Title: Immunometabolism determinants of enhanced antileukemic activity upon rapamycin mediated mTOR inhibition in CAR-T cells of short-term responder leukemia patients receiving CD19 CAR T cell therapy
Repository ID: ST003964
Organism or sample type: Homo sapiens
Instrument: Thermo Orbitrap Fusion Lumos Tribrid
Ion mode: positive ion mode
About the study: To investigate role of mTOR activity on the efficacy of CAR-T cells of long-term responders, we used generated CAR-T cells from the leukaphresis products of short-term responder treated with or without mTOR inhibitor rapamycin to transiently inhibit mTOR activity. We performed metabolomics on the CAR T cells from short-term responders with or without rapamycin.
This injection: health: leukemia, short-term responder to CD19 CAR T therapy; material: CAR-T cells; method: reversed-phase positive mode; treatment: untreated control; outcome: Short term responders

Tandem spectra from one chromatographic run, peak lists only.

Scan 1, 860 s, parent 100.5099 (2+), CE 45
42.0337 : 79
43.0177 : 999
55.0540 : 28
58.0285 : 45
59.0602 : 56
60.0442 : 791

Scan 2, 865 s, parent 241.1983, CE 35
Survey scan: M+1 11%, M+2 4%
43.0177 : 41
55.0540 : 25
57.0697 : 28
69.0696 : 35
75.0258 : 999
81.0696 : 39
83.0853 : 21
93.0364 : 902
95.0852 : 47
115.0571 : 194
116.0523 : 71
119.0520 : 32
121.1009 : 23
123.0801 : 32
129.0726 : 20
133.0676 : 20
213.1664 : 29

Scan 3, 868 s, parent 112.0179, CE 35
40.9736 : 299
41.0385 : 413
42.0337 : 925
43.0177 : 999
45.9935 : 360
46.0159 : 365
55.0541 : 440

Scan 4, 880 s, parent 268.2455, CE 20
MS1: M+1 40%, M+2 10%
57.0697 : 34
59.0309 : 55
61.0102 : 30
69.0696 : 28
73.0466 : 219
75.0258 : 242
77.0415 : 70
83.0853 : 31
87.0622 : 75
91.0571 : 188
93.0364 : 214
97.1009 : 77
101.0779 : 42
105.0728 : 91
111.1165 : 41
119.0884 : 57
133.1040 : 43
147.1197 : 43
161.1355 : 30
194.0090 : 999
227.2189 : 48
245.2295 : 143

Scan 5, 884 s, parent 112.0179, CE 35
41.0384 : 285
42.0337 : 757
43.0177 : 999
44.0211 : 280
56.0573 : 289
57.0104 : 256
70.0649 : 703
93.0293 : 255

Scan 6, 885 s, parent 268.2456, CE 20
57.0697 : 30
59.0310 : 88
61.0102 : 28
73.0466 : 226
75.0258 : 260
77.0414 : 47
83.0853 : 27
87.0622 : 49
91.0571 : 112
93.0364 : 108
97.1009 : 65
101.0780 : 28
105.0728 : 75
111.1166 : 47
115.0934 : 29
119.0885 : 50
133.1039 : 40
145.1041 : 26
161.1354 : 34
194.0090 : 999
227.2184 : 28
245.2295 : 120

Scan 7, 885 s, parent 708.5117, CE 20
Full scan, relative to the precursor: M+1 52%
123.0803 : 21
184.0731 : 45
551.3277 : 54
607.3908 : 363
608.3940 : 40
663.4532 : 999
664.4570 : 120
708.5104 : 77

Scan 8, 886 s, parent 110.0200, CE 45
41.0385 : 36
42.0337 : 438
43.0178 : 31
55.0541 : 36
55.9342 : 107
65.0384 : 31
68.0575 : 31
68.9945 : 53
71.9401 : 63
72.9369 : 999
74.9974 : 79
82.9478 : 28
87.0038 : 103
90.9475 : 484
99.9478 : 119

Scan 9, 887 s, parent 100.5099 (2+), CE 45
42.0337 : 82
43.0177 : 999
55.0540 : 42
58.0285 : 70
59.0489 : 21
59.0602 : 87
60.0442 : 695
69.0332 : 21

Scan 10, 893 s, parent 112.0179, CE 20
42.0337 : 999
45.0096 : 329
52.9263 : 385
71.0489 : 555
71.0601 : 458
73.9679 : 410
94.0730 : 507
100.0109 : 943
103.9749 : 339

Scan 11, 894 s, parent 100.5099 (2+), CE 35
42.0337 : 43
43.0177 : 639
55.0540 : 41
58.0285 : 24
59.0489 : 28
59.0602 : 113
60.0442 : 999
72.0805 : 21

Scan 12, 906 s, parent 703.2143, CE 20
184.0732 : 999
223.0636 : 62
224.0644 : 20
297.0823 : 49
298.0830 : 35
299.0613 : 27
355.0695 : 134
356.0700 : 124
359.0282 : 22
371.1006 : 175
372.1013 : 183
373.0984 : 33
429.0880 : 79
430.0885 : 123
445.1193 : 49
446.1198 : 82

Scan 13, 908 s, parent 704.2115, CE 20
184.0731 : 999
185.0765 : 32
223.0636 : 50
297.0825 : 35
299.0805 : 21
355.0699 : 73
356.0706 : 55
357.0682 : 83
371.1011 : 110
372.1018 : 66
373.0990 : 117
429.0890 : 49
430.0897 : 44
431.0869 : 98
445.1200 : 34
446.1204 : 28
447.1183 : 58
607.3925 : 28
663.4543 : 34

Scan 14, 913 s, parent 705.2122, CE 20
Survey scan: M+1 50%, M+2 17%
184.0732 : 999
185.0768 : 149
223.0636 : 150
225.0611 : 77
297.0827 : 82
298.0841 : 78
355.0701 : 198
356.0708 : 210
357.0679 : 305
358.0687 : 182
371.1012 : 236
372.1019 : 378
373.0993 : 410
374.0995 : 284
430.0896 : 171
431.0870 : 202
432.0877 : 248
446.1211 : 126
447.1191 : 123
448.1190 : 158
607.3921 : 81
663.4537 : 137

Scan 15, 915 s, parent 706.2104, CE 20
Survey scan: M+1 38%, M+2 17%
184.0732 : 999
185.0768 : 193
223.0637 : 245
225.0608 : 160
299.0799 : 183
355.0698 : 230
356.0712 : 164
357.0678 : 664
358.0681 : 259
359.0657 : 247
371.1010 : 292
372.1021 : 273
373.0992 : 933
374.0994 : 429
375.0979 : 374
431.0872 : 471
432.0866 : 330
433.0845 : 415
447.1190 : 298
448.1193 : 187
449.1154 : 183
664.4557 : 183

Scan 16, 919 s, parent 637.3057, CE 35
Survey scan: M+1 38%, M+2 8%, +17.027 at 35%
147.1166 : 163
148.1199 : 151
149.1238 : 114
198.0485 : 104
231.0002 : 114
239.0473 : 152
240.0500 : 118
293.7285 : 115
297.2348 : 99
337.0236 : 599
338.0271 : 633
339.0287 : 468
355.0662 : 101
393.0859 : 466
394.0891 : 653
395.0910 : 712
470.1205 : 238
471.1232 : 287
526.1829 : 523
527.1863 : 999
582.2466 : 321
583.2487 : 698

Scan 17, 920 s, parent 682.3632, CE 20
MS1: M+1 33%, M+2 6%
123.0804 : 46
159.9610 : 48
190.0785 : 43
191.8611 : 43
274.9427 : 41
388.9219 : 47
498.9091 : 49
527.1160 : 45
581.2430 : 117
608.3943 : 51
637.3051 : 999
638.3045 : 46
655.9327 : 45
665.4597 : 194
682.3635 : 516

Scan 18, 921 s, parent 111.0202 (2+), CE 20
42.0337 : 187
43.0177 : 999
55.0177 : 80
55.0540 : 275
69.0332 : 74
69.0697 : 104
79.0539 : 74
81.0696 : 89
83.0489 : 195
83.0853 : 237
88.0040 : 104
88.5029 : 291
91.0541 : 96
93.0696 : 704
113.9634 : 160
116.9618 : 77
149.6001 : 213
149.6056 : 115
149.6136 : 301
149.6190 : 246
149.6271 : 85
178.2890 : 169

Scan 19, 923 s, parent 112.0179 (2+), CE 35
42.0337 : 782
43.0177 : 723
43.5229 : 176
44.0211 : 256
44.0493 : 243
51.8950 : 174
55.0540 : 279
55.4179 : 188
67.0540 : 195
70.0649 : 580
71.0602 : 336
75.8552 : 164
79.4978 : 227
86.8692 : 161
88.5030 : 999
91.3005 : 173
94.0732 : 205
108.1821 : 169
114.0806 : 165
116.9616 : 793
149.6139 : 206
190.4366 : 166

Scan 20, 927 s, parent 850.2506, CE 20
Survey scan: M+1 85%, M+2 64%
223.0635 : 282
297.0823 : 152
299.0614 : 218
300.0622 : 149
301.0594 : 111
355.0696 : 999
356.0703 : 818
357.0678 : 764
358.0680 : 336
359.0275 : 114
371.1007 : 907
372.1015 : 716
373.0987 : 761
374.0988 : 349
429.0884 : 320
430.0891 : 378
431.0866 : 430
432.0864 : 264
445.1195 : 215
446.1204 : 296
447.1180 : 333
448.1182 : 201

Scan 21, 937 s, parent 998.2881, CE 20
221.0843 : 52
223.0637 : 111
239.0952 : 52
281.0509 : 101
297.0824 : 93
299.0618 : 302
300.0623 : 98
355.0698 : 999
356.0704 : 506
359.0283 : 198
360.0287 : 78
371.1009 : 959
372.1014 : 572
373.0992 : 45
415.0366 : 52
429.0885 : 638
430.0891 : 460
431.0872 : 46
445.1198 : 353
446.1205 : 268
503.1070 : 140
504.1077 : 142

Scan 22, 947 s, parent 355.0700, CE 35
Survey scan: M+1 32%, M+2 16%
61.0102 : 27
69.0697 : 22
73.0466 : 999
74.0462 : 154
74.0500 : 95
75.0260 : 22
75.0434 : 38
91.0571 : 453
92.0567 : 92
92.0605 : 49
93.0541 : 23
109.1010 : 23
114.0731 : 70
268.9787 : 22
269.9783 : 35
285.0094 : 83
286.0099 : 167
287.0069 : 41

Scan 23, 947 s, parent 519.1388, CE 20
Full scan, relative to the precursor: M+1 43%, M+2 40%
69.0697 : 31
95.0853 : 32
97.0646 : 31
109.1009 : 63
123.0802 : 40
123.1166 : 49
149.0446 : 208
151.1479 : 36
167.0551 : 140
221.0842 : 73
223.0635 : 64
239.0948 : 74
281.0508 : 410
282.0516 : 50
299.0615 : 999
300.0622 : 118
341.0172 : 39
344.9760 : 48
359.0281 : 95
415.0363 : 205
416.0366 : 44
503.1068 : 41

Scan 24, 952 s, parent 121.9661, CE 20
122.0961 : 999

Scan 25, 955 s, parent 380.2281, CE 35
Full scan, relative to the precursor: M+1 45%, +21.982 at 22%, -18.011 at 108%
55.0540 : 284
57.0333 : 210
59.0490 : 217
69.0696 : 297
74.0962 : 236
81.0697 : 210
89.0594 : 224
95.0852 : 464
97.0645 : 999
99.0438 : 698
101.0595 : 301
107.0853 : 210
109.0645 : 228
109.1009 : 317
111.0801 : 390
113.0594 : 397
115.0750 : 217
121.1010 : 210
123.0801 : 562
123.1166 : 298
137.0957 : 225
209.0783 : 154

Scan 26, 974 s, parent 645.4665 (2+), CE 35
89.0595 : 999
95.0852 : 73
97.1010 : 86
102.0673 : 91
109.1009 : 117
111.1166 : 74
113.0594 : 55
117.0908 : 158
123.0802 : 122
123.1166 : 106
124.0802 : 77
133.0857 : 998
149.5916 : 60
149.6007 : 115
149.6104 : 149
149.6208 : 132
149.6293 : 64
151.1480 : 54
175.0962 : 56
177.1120 : 371
181.0835 : 58
221.1383 : 100

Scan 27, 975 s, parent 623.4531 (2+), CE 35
87.0439 : 168
89.0595 : 950
95.0854 : 35
97.0646 : 45
97.1009 : 69
99.0440 : 32
102.0673 : 122
109.1009 : 46
111.1165 : 49
117.0907 : 89
123.0415 : 38
123.0802 : 56
123.1168 : 36
124.0804 : 85
125.1322 : 34
131.0701 : 76
133.0857 : 999
155.0990 : 50
175.0964 : 42
177.1120 : 375
221.1383 : 85
511.2611 : 82

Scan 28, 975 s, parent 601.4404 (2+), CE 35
85.1010 : 117
87.0438 : 154
89.0594 : 920
95.0853 : 33
97.1009 : 67
102.0672 : 96
109.1010 : 76
111.1165 : 59
117.0907 : 109
121.1010 : 36
123.0800 : 60
123.1165 : 64
124.0804 : 62
131.0699 : 79
133.0856 : 999
137.1323 : 37
146.0933 : 49
155.0989 : 60
175.0963 : 34
177.1119 : 403
199.1250 : 34
221.1382 : 95

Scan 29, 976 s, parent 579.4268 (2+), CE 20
89.0596 : 207
133.0858 : 320
177.1121 : 223
199.1251 : 119
221.1385 : 219
229.6519 : 107
243.1514 : 105
251.6645 : 97
265.1645 : 76
313.3102 : 128
341.7766 : 86
357.3361 : 94
450.2745 : 189
458.7879 : 233
562.3983 : 72
570.9130 : 999
571.4146 : 327
571.9167 : 73
579.4251 : 430
652.4106 : 80
696.4365 : 104
740.4627 : 98

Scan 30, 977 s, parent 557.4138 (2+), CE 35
85.1010 : 113
87.0439 : 132
89.0596 : 999
97.0646 : 49
97.1010 : 59
102.0674 : 115
117.0908 : 78
123.0415 : 93
123.0802 : 76
124.0804 : 77
131.0700 : 58
133.0858 : 819
137.0571 : 49
177.1120 : 274
181.0835 : 70
195.0992 : 51
197.0783 : 52
221.1382 : 63
237.1098 : 61
255.1200 : 59
295.1518 : 54
557.4152 : 65

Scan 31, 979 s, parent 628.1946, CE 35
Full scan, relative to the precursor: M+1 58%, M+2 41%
73.0465 : 999
91.0570 : 422
149.0444 : 159
223.0631 : 623
224.0634 : 161
225.0424 : 221
225.0602 : 279
268.9777 : 130
281.0503 : 170
283.0476 : 139
285.0089 : 644
286.0090 : 282
287.0063 : 482
299.0609 : 412
300.0617 : 174
301.0588 : 294
355.0688 : 618
356.0695 : 444
357.0667 : 948
359.0274 : 189
360.0276 : 137
361.0258 : 310

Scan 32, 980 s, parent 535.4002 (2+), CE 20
89.0595 : 354
97.0646 : 95
133.0857 : 361
177.1120 : 245
199.1250 : 141
221.1384 : 267
229.6519 : 109
243.1515 : 122
251.6647 : 117
313.3105 : 134
357.3363 : 98
406.2488 : 426
406.7505 : 176
414.7621 : 265
517.4603 : 91
517.4994 : 104
518.3744 : 158
526.8876 : 999
527.3893 : 536
527.8906 : 112
535.3978 : 445
652.4116 : 94

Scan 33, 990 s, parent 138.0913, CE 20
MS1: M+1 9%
121.0884 : 44
138.0911 : 999

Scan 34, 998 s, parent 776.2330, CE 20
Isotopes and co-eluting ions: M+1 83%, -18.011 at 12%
149.0447 : 32
167.0551 : 22
184.0731 : 25
223.0635 : 183
239.0948 : 22
281.0507 : 102
297.0822 : 179
299.0614 : 237
341.0168 : 31
355.0693 : 671
356.0698 : 62
359.0280 : 95
371.1005 : 999
372.1013 : 116
385.2730 : 37
386.2762 : 43
415.0358 : 40
429.0881 : 461
430.0887 : 68
445.1191 : 342
446.1198 : 48
503.1064 : 148

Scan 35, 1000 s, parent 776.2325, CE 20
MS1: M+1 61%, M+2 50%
223.0634 : 334
281.0504 : 125
297.0822 : 252
299.0614 : 314
300.0622 : 91
301.0594 : 113
355.0692 : 837
356.0700 : 335
357.0670 : 424
359.0276 : 78
371.1004 : 999
372.1012 : 480
373.0985 : 634
387.2887 : 166
429.0879 : 433
430.0885 : 231
431.0864 : 389
445.1191 : 236
446.1199 : 173
447.1172 : 279
503.1068 : 77
505.1044 : 153

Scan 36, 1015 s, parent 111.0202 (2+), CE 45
42.0338 : 90
43.0177 : 999
44.9346 : 71
55.0541 : 431
55.8352 : 64
75.9352 : 81
77.0385 : 90
81.0697 : 71
87.1015 : 68
88.5029 : 196
91.0539 : 166
91.3937 : 63
95.0490 : 121
115.7956 : 63
115.9640 : 229
116.9617 : 409
116.9716 : 114
141.8178 : 63
149.6189 : 74
178.2247 : 70
188.0288 : 68
212.3283 : 64

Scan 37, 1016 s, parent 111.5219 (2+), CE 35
42.0337 : 311
43.0177 : 736
49.1281 : 59
55.0177 : 64
55.0540 : 338
69.7037 : 63
75.3073 : 61
79.4976 : 154
83.0854 : 73
88.0040 : 151
88.5030 : 999
89.0016 : 70
91.0541 : 123
93.0697 : 228
95.0490 : 101
100.0111 : 70
115.9639 : 299
116.9617 : 794
133.9746 : 71
134.9722 : 65
149.6169 : 70
158.7483 : 60

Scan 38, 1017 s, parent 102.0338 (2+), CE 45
41.0385 : 62
42.0337 : 230
43.0177 : 435
44.0130 : 121
44.0210 : 100
44.0493 : 95
46.0286 : 77
46.0650 : 206
56.9646 : 87
57.0697 : 56
58.0649 : 999
59.0727 : 113
60.0442 : 100
61.0282 : 212
61.0394 : 201
61.0475 : 76
67.5096 : 53
72.0805 : 188
74.0962 : 604
149.6045 : 61
149.6144 : 77
149.6240 : 52

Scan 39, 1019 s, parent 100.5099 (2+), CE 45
42.0337 : 101
43.0177 : 999
55.0540 : 57
58.0286 : 96
59.0489 : 26
59.0602 : 101
60.0442 : 671
69.0333 : 32
149.6082 : 24
149.6188 : 24

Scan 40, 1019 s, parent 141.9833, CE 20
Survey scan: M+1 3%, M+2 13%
43.0177 : 111
59.9301 : 146
76.9040 : 24
79.0237 : 27
81.0798 : 25
100.0601 : 31
100.1118 : 46
100.9566 : 486
101.0595 : 48
118.8552 : 23
118.9671 : 999
128.9625 : 114
138.0225 : 25
141.9831 : 43

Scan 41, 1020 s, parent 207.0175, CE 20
43.0177 : 26
84.9595 : 297
115.9638 : 999
125.9860 : 102
133.9743 : 52
143.9965 : 22
156.9906 : 24
165.1132 : 21
165.9907 : 116
184.0012 : 32

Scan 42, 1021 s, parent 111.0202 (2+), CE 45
42.0338 : 116
43.0177 : 999
46.8103 : 86
55.0177 : 103
55.0540 : 414
75.9351 : 113
77.0385 : 105
80.3788 : 80
88.5029 : 267
91.0540 : 140
93.9453 : 87
95.0491 : 168
106.4312 : 83
115.9639 : 249
116.9616 : 577
116.9718 : 135
127.2386 : 96
134.9725 : 103
149.6043 : 177
149.6160 : 239
149.6286 : 130
178.2906 : 167

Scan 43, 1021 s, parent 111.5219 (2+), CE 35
42.0337 : 223
43.0177 : 842
55.0176 : 75
55.0540 : 346
77.0382 : 84
79.4976 : 127
88.5029 : 999
91.0539 : 112
93.0696 : 197
95.0490 : 112
97.0094 : 96
97.5080 : 84
100.0109 : 125
115.9638 : 298
116.9617 : 721
149.5550 : 85
149.5905 : 109
149.5993 : 206
149.6091 : 399
149.6197 : 316
149.6287 : 146
149.6377 : 127

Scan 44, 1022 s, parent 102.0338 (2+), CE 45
41.0385 : 119
42.0337 : 314
43.0177 : 739
43.0541 : 91
44.0130 : 165
44.0210 : 175
44.0493 : 89
46.0286 : 81
46.0650 : 219
56.9646 : 132
57.0697 : 82
58.0650 : 999
59.0728 : 108
60.0442 : 170
61.0282 : 345
61.0394 : 277
61.0475 : 125
67.5097 : 84
72.0805 : 199
74.0962 : 636
149.6106 : 76
149.6168 : 80

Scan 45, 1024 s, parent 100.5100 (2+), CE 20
43.0177 : 132
59.0602 : 54
60.0442 : 999

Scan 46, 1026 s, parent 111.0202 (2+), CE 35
42.0337 : 218
43.0177 : 999
55.0541 : 522
77.0384 : 63
81.0697 : 66
81.8190 : 61
83.0855 : 65
88.0040 : 120
88.5030 : 607
91.0541 : 158
91.8242 : 61
93.0696 : 226
95.0490 : 112
97.0093 : 146
97.5082 : 131
99.5121 : 89
100.0109 : 64
113.9637 : 113
115.9638 : 198
116.9617 : 308
116.9719 : 75
133.9748 : 63

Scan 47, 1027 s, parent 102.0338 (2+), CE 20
41.0385 : 69
42.0337 : 247
43.0177 : 203
43.0541 : 125
44.0211 : 49
56.9645 : 63
58.0649 : 35
58.5044 : 47
60.0442 : 394
61.0282 : 905
61.0394 : 999
61.0475 : 347
67.5097 : 45
70.0125 : 37
74.0598 : 95
74.0962 : 101
79.0176 : 133
84.0808 : 25
85.0282 : 36
88.0230 : 25
90.5257 : 24
149.6062 : 20

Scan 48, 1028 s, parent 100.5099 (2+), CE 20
43.0177 : 115
59.0602 : 25
60.0442 : 999

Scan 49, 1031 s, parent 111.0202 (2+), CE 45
42.0337 : 121
43.0177 : 999
55.0178 : 50
55.0541 : 425
59.0914 : 43
67.0540 : 54
72.9370 : 60
75.9351 : 58
81.0700 : 43
88.5030 : 180
91.0539 : 160
93.0700 : 84
95.0489 : 129
97.0093 : 97
105.0446 : 54
108.4595 : 42
113.9634 : 181
115.9639 : 128
116.9617 : 305
116.9717 : 67
120.9740 : 43
176.8962 : 46

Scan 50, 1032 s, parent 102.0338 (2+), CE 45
41.0385 : 114
42.0337 : 294
43.0177 : 999
43.0541 : 81
44.0130 : 282
44.0211 : 231
44.0494 : 59
46.0286 : 104
46.0650 : 160
56.9646 : 62
57.0697 : 91
58.0649 : 664
58.5045 : 37
59.0727 : 71
60.0442 : 250
61.0282 : 503
61.0394 : 386
61.0476 : 180
67.5096 : 65
72.0806 : 137
74.0598 : 67
74.0962 : 418

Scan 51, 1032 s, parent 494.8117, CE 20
64.8832 : 374
97.0645 : 999
101.0594 : 389
108.0859 : 436
115.0752 : 553
123.0803 : 702
299.9309 : 438
363.7890 : 542
471.7963 : 729

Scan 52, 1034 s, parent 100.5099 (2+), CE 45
42.0337 : 86
43.0177 : 999
58.0286 : 54
59.0602 : 31
60.0442 : 865

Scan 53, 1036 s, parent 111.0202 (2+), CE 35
42.0337 : 241
43.0177 : 999
55.0177 : 77
55.0541 : 559
70.0649 : 110
81.0697 : 77
83.0491 : 62
83.0853 : 75
87.0039 : 94
87.5055 : 75
88.0041 : 205
88.5030 : 507
91.0539 : 131
93.0696 : 248
95.0489 : 143
97.0094 : 81
100.0108 : 51
113.9634 : 173
114.9670 : 62
115.9638 : 244
116.9617 : 286
133.9745 : 65

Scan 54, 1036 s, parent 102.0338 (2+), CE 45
41.0384 : 114
42.0337 : 325
43.0177 : 999
43.0541 : 71
44.0130 : 263
44.0211 : 242
44.0494 : 68
46.0286 : 137
46.0650 : 110
56.0493 : 36
56.9645 : 90
57.0697 : 51
58.0649 : 537
58.5044 : 48
60.0442 : 245
61.0282 : 490
61.0394 : 412
61.0475 : 210
67.5097 : 76
72.0805 : 113
74.0598 : 42
74.0962 : 339

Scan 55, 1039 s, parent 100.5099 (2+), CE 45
42.0337 : 86
43.0177 : 999
58.0285 : 53
59.0602 : 29
60.0442 : 873

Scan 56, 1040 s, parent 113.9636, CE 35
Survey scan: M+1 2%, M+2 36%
40.9871 : 33
42.0337 : 103
58.9976 : 45
62.0236 : 113
71.0289 : 999
73.0466 : 34
80.0341 : 154
82.0135 : 68
91.0009 : 34
91.0571 : 28
100.0241 : 45

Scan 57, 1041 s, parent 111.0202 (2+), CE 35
42.0337 : 378
43.0177 : 999
55.0177 : 108
55.0541 : 539
69.0695 : 81
79.4976 : 62
81.0698 : 72
83.0490 : 58
83.0853 : 86
87.0038 : 198
87.5054 : 96
88.0040 : 282
88.5030 : 506
91.0540 : 176
93.0696 : 269
95.0490 : 126
97.0094 : 99
113.9634 : 257
114.9672 : 88
115.9639 : 223
116.9617 : 294
133.9745 : 71

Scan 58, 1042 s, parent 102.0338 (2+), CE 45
41.0384 : 93
42.0337 : 293
43.0177 : 999
43.0541 : 87
44.0130 : 235
44.0211 : 208
44.0494 : 41
46.0286 : 86
46.0650 : 88
56.9646 : 73
57.0697 : 72
58.0650 : 396
60.0442 : 217
61.0282 : 491
61.0395 : 408
61.0475 : 195
67.5097 : 71
72.0806 : 78
74.0962 : 248
149.6016 : 60
149.6113 : 88
149.6216 : 73

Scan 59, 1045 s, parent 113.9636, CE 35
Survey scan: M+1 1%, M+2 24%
40.9871 : 35
42.0337 : 120
58.9976 : 45
62.0236 : 129
71.0289 : 999
73.0465 : 37
80.0341 : 154
82.0135 : 85
91.0009 : 36
91.0571 : 29
100.0241 : 39

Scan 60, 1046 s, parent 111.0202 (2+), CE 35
42.0337 : 501
43.0177 : 999
55.0177 : 87
55.0540 : 598
69.0696 : 101
79.4978 : 64
83.0489 : 74
83.0854 : 88
87.0038 : 275
87.5053 : 176
88.0039 : 327
88.5029 : 463
91.0540 : 182
93.0696 : 358
95.0488 : 148
97.0092 : 150
97.5084 : 62
113.9633 : 535
114.9635 : 133
114.9674 : 87
115.9637 : 270
116.9616 : 329
